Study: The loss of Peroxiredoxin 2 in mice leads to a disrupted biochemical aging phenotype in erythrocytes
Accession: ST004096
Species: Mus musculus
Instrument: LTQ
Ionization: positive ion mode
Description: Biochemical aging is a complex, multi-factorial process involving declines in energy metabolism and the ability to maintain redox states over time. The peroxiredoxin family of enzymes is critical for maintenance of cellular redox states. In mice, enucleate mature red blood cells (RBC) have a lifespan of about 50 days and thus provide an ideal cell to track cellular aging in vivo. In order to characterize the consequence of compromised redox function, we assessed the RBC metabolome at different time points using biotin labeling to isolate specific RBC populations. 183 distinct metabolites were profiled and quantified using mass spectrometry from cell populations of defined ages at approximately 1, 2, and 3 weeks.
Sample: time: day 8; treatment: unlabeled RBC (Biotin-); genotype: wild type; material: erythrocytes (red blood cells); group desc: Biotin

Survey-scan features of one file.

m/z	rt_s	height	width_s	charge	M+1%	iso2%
798.8	354	9.9e5	2	-	-	-
407.5	354	6.6e5	3	-	-	-
413.3	354	6.5e5	3	1	28	-
408.9	354	1.1e5	3	-	-	-
825.7	354	1.1e5	5	-	-	-
491.4	354	9.3e4	4	1	39	-
391.0	354	4.5e6	2	1	24	4
802.9	354	1.5e6	2	1	49	15
449.9	354	8.3e5	2	1	27	8
800.6	354	9.5e4	3	-	-	-
499.2	355	1.2e5	4	1	17	-
422.1	355	9.9e4	4	1	37	-
830.9	355	8.7e4	3	1	60	-
436.0	355	8.3e4	8	-	-	-
388.0	355	3.5e5	1	1	27	-
824.8	355	9.2e4	3	-	-	-
412.0	356	9.6e4	4	-	-	-
394.5	356	1.0e5	3	-	-	-
788.5	356	9.7e4	8	-	-	-
701.4	358	7.4e5	4	-	-	-
723.5	358	3.1e5	3	1	42	13
703.4	358	8.3e4	3	1	31	-
384.1	358	1.8e5	2	-	-	-
338.4	358	1.3e5	2	1	24	-
454.0	359	1.2e6	5	1	24	5
731.3	359	9.1e4	3	-	-	-
732.4	359	9.0e4	2	-	-	-
702.4	359	3.6e5	4	-	-	-
827.6	359	1.7e5	5	-	-	-
800.6	359	1.4e5	5	-	-	-
495.8	359	1.3e5	4	1	28	-
410.4	360	1.2e6	6	-	-	-
453.3	360	2.6e5	3	-	-	-
426.2	360	1.3e5	7	-	-	-
411.5	360	4.9e6	4	-	-	-
810.2	360	2.4e6	3	-	-	-
808.7	360	6.7e5	3	-	-	-
802.0	360	4.8e5	2	-	-	-
395.1	361	3.5e7	3	1	22	4
811.0	361	1.1e7	3	1	55	19
409.9	361	9.6e5	3	-	-	-
802.5	361	8.4e5	3	-	-	-
408.9	361	3.9e5	2	-	-	-
787.5	361	2.3e5	3	-	-	-
409.4	361	5.0e5	5	-	-	-
801.5	361	3.5e5	5	-	-	-
814.4	361	9.0e5	3	1	25	9
417.3	361	8.6e5	5	1	29	-
412.8	361	6.9e5	4	1	17	-
826.6	361	2.7e5	4	-	-	-
495.3	361	1.3e5	1	-	-	-
754.6	361	8.5e4	4	1	39	-
359.3	362	1.6e5	15	-	-	-
512.2	362	1.4e5	3	1	26	18
828.5	362	1.0e5	5	-	-	-
829.0	363	1.2e5	5	-	-	-
801.1	364	1.1e5	3	-	-	-
835.0	364	9.0e4	3	-	-	-
160.9	364	1.1e5	13	-	-	-
829.6	365	1.6e5	6	-	-	-
780.4	365	9.9e4	3	1	47	29
445.2	365	8.2e4	5	-	-	-
409.1	366	7.9e5	2	-	-	-
819.5	366	1.6e5	3	1	54	-
425.4	366	1.0e5	3	-	-	-
416.4	367	1.0e5	4	-	-	-
730.4	367	9.6e4	4	1	57	-
330.7	367	8.1e4	13	-	-	-
818.6	367	8.1e4	4	-	-	-
204.7	367	4.0e5	14	-	-	-
207.9	367	9.7e4	14	-	-	-
328.7	367	9.1e4	5	-	-	-
326.7	367	8.3e4	10	-	-	-
176.1	368	1.0e5	14	-	-	-
174.9	368	4.0e5	13	-	-	-
172.9	368	6.8e5	14	-	-	-
204.1	368	1.4e5	6	-	-	-
526.2	368	1.2e5	4	-	-	-
806.0	368	1.1e5	3	-	-	-
206.0	368	9.4e4	6	-	-	-
637.5	368	8.5e4	2	1	26	-
206.7	369	2.2e5	13	-	-	-
208.7	369	1.6e5	13	-	-	-
830.5	369	1.0e5	17	-	-	-
483.9	369	2.5e5	2	-	-	-
650.3	369	1.4e5	8	1	55	-
829.0	370	1.4e5	3	-	-	-
804.7	370	1.2e5	4	-	-	-
484.2	370	1.1e5	4	1	42	-
391.0	370	2.4e5	15	1	35	-
177.0	370	2.4e5	14	-	-	-
410.9	370	2.0e5	3	-	-	-
302.5	370	9.0e4	8	-	-	-
167.0	371	1.5e5	18	-	-	-
198.8	371	3.3e5	17	-	-	-
411.2	371	1.2e5	3	-	-	-
307.0	371	8.9e4	15	-	-	-
756.4	372	1.7e5	5	1	50	21
689.4	372	1.3e5	3	1	38	-
407.5	372	8.4e4	4	-	-	-
